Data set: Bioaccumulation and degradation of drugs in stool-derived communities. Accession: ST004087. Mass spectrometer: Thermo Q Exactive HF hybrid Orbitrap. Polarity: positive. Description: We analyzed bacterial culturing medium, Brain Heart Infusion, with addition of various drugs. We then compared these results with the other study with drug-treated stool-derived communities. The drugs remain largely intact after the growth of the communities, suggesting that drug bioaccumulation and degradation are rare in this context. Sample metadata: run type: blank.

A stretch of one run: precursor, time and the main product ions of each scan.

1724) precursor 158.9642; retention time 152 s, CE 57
53.0392 / 6%
54.0424 / 7%
64.9780 / 10%
72.9956 / 5%
90.9771 / 100%
95.0502 / 6%
96.0528 / 32%
97.0273 / 5%
106.0479 / 13%
142.0035 / 12%

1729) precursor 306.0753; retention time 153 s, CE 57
58.6266 / 2%
62.5486 / 3%
129.0293 / 3%
131.5319 / 2%
170.1004 / 100%
252.0426 / 3%
301.5500 / 3%

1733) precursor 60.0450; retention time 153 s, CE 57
56.6198 / 2%
57.6710 / 2%
60.0450 / 100%

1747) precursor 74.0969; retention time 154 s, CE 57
56.0501 / 2%
57.0340 / 1%
57.0705 / 17%
74.0970 / 100%

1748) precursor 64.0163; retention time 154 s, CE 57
56.3409 / 91%
62.1527 / 100%

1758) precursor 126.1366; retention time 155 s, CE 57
52.0721 / 45%
62.0892 / 100%
111.1425 / 42%
113.9631 / 49%

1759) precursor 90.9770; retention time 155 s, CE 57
57.1969 / 20%
65.0392 / 100%
73.8946 / 30%

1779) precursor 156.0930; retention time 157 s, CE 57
50.0145 / 13%
58.0658 / 23%
58.8954 / 5%
78.0315 / 100%
93.0534 / 12%
101.9597 / 5%
104.9204 / 6%
106.0263 / 10%
124.0368 / 62%
156.0928 / 76%

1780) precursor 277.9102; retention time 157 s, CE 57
54.8300 / 7%
68.7220 / 7%
80.4524 / 6%
90.9771 / 100%
96.3936 / 8%
110.2061 / 7%
137.0021 / 7%
222.2610 / 8%

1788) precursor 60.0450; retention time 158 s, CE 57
60.0450 / 100%
60.0643 / 40%
60.0814 / 10%

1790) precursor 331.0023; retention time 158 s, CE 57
70.8525 / 3%
72.0210 / 3%
93.5850 / 4%
98.9845 / 100%
126.6605 / 3%
176.9894 / 10%

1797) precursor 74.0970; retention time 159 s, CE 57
56.0501 / 2%
57.0705 / 16%
63.9953 / 1%
74.0970 / 100%

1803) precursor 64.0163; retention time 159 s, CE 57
56.7651 / 100%

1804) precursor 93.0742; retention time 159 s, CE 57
57.0477 / 15%
58.5936 / 14%
69.8038 / 14%
93.0743 / 100%

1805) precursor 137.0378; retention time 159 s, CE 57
65.4114 / 20%
66.5685 / 18%
137.0376 / 100%

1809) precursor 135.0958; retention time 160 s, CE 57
57.0362 / 3%
66.9254 / 3%
90.0748 / 5%
93.0742 / 100%
98.9240 / 3%
135.0958 / 63%

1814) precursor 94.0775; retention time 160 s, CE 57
56.2352 / 88%
61.8569 / 100%
74.7102 / 93%
82.1702 / 92%

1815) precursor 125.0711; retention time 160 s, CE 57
84.0449 / 69%
125.0712 / 100%

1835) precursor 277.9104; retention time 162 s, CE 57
54.8464 / 8%
90.9771 / 100%
120.4730 / 8%
134.1340 / 8%
153.4674 / 8%
154.6901 / 8%
163.3660 / 8%

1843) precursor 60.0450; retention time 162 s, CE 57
60.0450 / 100%
60.0643 / 30%
60.0814 / 6%

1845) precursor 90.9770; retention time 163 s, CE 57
57.2595 / 22%
58.5854 / 21%
59.2724 / 19%
65.0390 / 100%
78.3763 / 23%

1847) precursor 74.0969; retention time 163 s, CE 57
51.0289 / 1%
56.0501 / 2%
57.0705 / 17%
74.0969 / 100%

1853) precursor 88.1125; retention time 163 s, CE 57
60.0815 / 13%
70.0657 / 28%
88.1125 / 100%

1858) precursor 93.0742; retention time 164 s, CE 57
57.3969 / 93%
64.8600 / 87%
66.3507 / 100%

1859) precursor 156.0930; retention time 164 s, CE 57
50.0145 / 12%
58.0657 / 11%
71.0923 / 3%
78.0315 / 100%
93.0534 / 5%
106.0262 / 9%
110.0721 / 4%
124.0368 / 54%
156.0930 / 62%

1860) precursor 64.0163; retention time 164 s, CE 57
50.1566 / 85%
51.2576 / 97%
51.6172 / 75%
51.9691 / 87%
52.2985 / 95%
52.5779 / 78%
52.5933 / 83%
53.5215 / 78%
53.6563 / 88%
54.7100 / 69%
58.0412 / 79%
58.4230 / 68%
59.5961 / 71%
60.0648 / 65%
60.5641 / 79%
61.1160 / 70%
61.3166 / 71%
62.0702 / 78%
62.0737 / 100%

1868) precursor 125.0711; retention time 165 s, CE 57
84.0448 / 70%
125.0713 / 100%

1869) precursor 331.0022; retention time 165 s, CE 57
98.9846 / 100%
116.9953 / 5%
148.9527 / 4%
167.1800 / 3%
174.9922 / 11%
176.9897 / 8%
189.1687 / 3%
234.9299 / 3%

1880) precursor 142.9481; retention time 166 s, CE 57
53.4340 / 78%
55.8449 / 75%
68.9674 / 78%
78.9389 / 79%
91.7147 / 100%
130.6292 / 83%

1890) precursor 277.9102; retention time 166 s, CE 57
68.5846 / 9%
73.5213 / 8%
90.9770 / 100%
91.5952 / 8%
100.1213 / 9%
174.4946 / 9%

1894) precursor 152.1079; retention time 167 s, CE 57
60.0753 / 14%
61.0815 / 10%
69.1029 / 3%
87.0636 / 23%
88.0700 / 100%
89.0763 / 89%
96.0458 / 3%
106.1027 / 7%
107.0869 / 8%
134.0747 / 17%
135.0815 / 92%
152.1081 / 10%

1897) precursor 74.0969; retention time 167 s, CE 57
56.0502 / 2%
57.0705 / 15%
68.1875 / 1%
74.0970 / 100%

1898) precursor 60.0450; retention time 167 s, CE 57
60.0450 / 100%
60.0643 / 26%
60.0814 / 6%

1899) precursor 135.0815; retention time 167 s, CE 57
61.0814 / 10%
88.0700 / 23%
89.0763 / 100%
90.0600 / 6%
131.8773 / 3%
135.0816 / 26%

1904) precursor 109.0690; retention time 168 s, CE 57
63.0638 / 100%
91.0585 / 15%
109.0690 / 4%

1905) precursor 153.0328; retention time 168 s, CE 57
62.9823 / 100%
88.0701 / 9%
89.0734 / 27%
90.0794 / 33%
121.0096 / 94%
135.0789 / 10%
136.0853 / 38%
153.0328 / 76%

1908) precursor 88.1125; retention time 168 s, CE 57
60.0752 / 8%
60.0815 / 17%
70.0658 / 18%
71.0658 / 6%
88.1125 / 100%

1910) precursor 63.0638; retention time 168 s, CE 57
58.6037 / 1%
63.0638 / 100%

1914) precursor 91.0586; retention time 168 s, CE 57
65.0392 / 22%
73.0481 / 14%
73.0847 / 7%
91.0586 / 100%

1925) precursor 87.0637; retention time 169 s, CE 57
59.0689 / 47%
63.4931 / 3%
63.5371 / 4%
68.7274 / 4%
75.6933 / 3%
79.4901 / 3%
87.0637 / 100%

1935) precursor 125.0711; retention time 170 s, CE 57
84.0449 / 59%
125.0713 / 100%

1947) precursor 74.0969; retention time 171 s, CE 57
56.0501 / 2%
57.0705 / 12%
74.0970 / 100%

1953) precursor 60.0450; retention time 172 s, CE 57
51.1768 / 1%
53.4602 / 2%
60.0450 / 100%

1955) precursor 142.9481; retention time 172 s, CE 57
83.9958 / 87%
94.9965 / 100%
97.9331 / 82%
124.9385 / 96%

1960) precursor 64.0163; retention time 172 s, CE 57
51.5678 / 89%
54.7437 / 96%
57.0707 / 95%
61.0102 / 100%

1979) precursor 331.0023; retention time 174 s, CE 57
54.0464 / 3%
98.9846 / 100%
100.9892 / 5%
101.0219 / 3%
116.9946 / 6%
174.9931 / 4%
176.9893 / 11%
252.9975 / 4%

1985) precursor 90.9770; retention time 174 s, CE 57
57.9063 / 29%
65.0391 / 100%
73.3161 / 27%

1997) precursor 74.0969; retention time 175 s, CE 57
56.0500 / 2%
57.0705 / 15%
60.7587 / 1%
74.0970 / 100%

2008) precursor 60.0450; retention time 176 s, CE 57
60.0450 / 100%
60.0643 / 18%
60.0815 / 7%

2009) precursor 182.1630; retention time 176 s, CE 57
60.0562 / 25%
76.1033 / 6%
77.1096 / 100%
119.1311 / 2%
123.1147 / 20%
137.1416 / 9%
165.1366 / 6%
182.1630 / 47%

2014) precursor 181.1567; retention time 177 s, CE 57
60.0562 / 25%
75.0971 / 5%
76.1033 / 100%
118.1250 / 2%
122.1085 / 20%
136.1353 / 9%
164.1302 / 7%
181.1567 / 47%

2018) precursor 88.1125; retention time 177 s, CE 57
60.0814 / 18%
70.0658 / 33%
88.1125 / 100%

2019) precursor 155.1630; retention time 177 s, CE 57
59.0689 / 7%
60.0752 / 27%
61.0814 / 4%
72.0861 / 3%
73.0925 / 5%
89.1127 / 3%
90.1188 / 19%
91.1251 / 36%
92.1174 / 4%
137.1529 / 4%
138.1366 / 100%
155.1633 / 18%

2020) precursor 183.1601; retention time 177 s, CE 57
56.9428 / 7%
60.0562 / 33%
61.0533 / 6%
61.0596 / 6%
61.0626 / 3%
72.9376 / 7%
76.1034 / 5%
77.1097 / 76%
78.1129 / 100%
90.9482 / 3%
113.9640 / 11%
120.1349 / 3%
123.1147 / 10%
124.1184 / 24%
131.9742 / 9%
137.1412 / 3%
138.1455 / 11%
141.9593 / 3%
159.9695 / 5%
166.1403 / 9%

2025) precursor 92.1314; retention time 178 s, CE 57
56.2759 / 2%
60.0752 / 24%
61.0817 / 2%
61.0924 / 3%
75.5295 / 2%
92.1314 / 100%

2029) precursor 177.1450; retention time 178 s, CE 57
65.0391 / 10%
98.9844 / 16%
149.0237 / 31%
154.8607 / 8%
177.1447 / 100%

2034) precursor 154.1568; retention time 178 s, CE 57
59.0689 / 5%
60.0752 / 4%
89.1125 / 4%
90.1189 / 9%
91.1251 / 100%
137.1303 / 33%
154.1574 / 5%

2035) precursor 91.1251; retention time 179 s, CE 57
59.0689 / 12%
60.0752 / 9%
65.0391 / 10%
82.0009 / 2%
91.1251 / 100%

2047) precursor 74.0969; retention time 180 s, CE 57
56.0501 / 3%
57.0705 / 14%
74.0970 / 100%

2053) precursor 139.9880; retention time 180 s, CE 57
57.9354 / 76%
77.1096 / 87%
87.1145 / 6%
116.9722 / 100%
123.0550 / 8%
123.1150 / 18%

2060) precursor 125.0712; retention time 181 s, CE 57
84.0447 / 63%
125.0712 / 100%

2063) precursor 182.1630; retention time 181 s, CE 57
55.9458 / 4%
60.0562 / 24%
76.1034 / 5%
77.1096 / 100%
95.9799 / 2%
123.1149 / 20%
137.1418 / 8%
165.1367 / 8%
182.1633 / 44%

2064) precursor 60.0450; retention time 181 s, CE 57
56.4505 / 1%
60.0450 / 100%
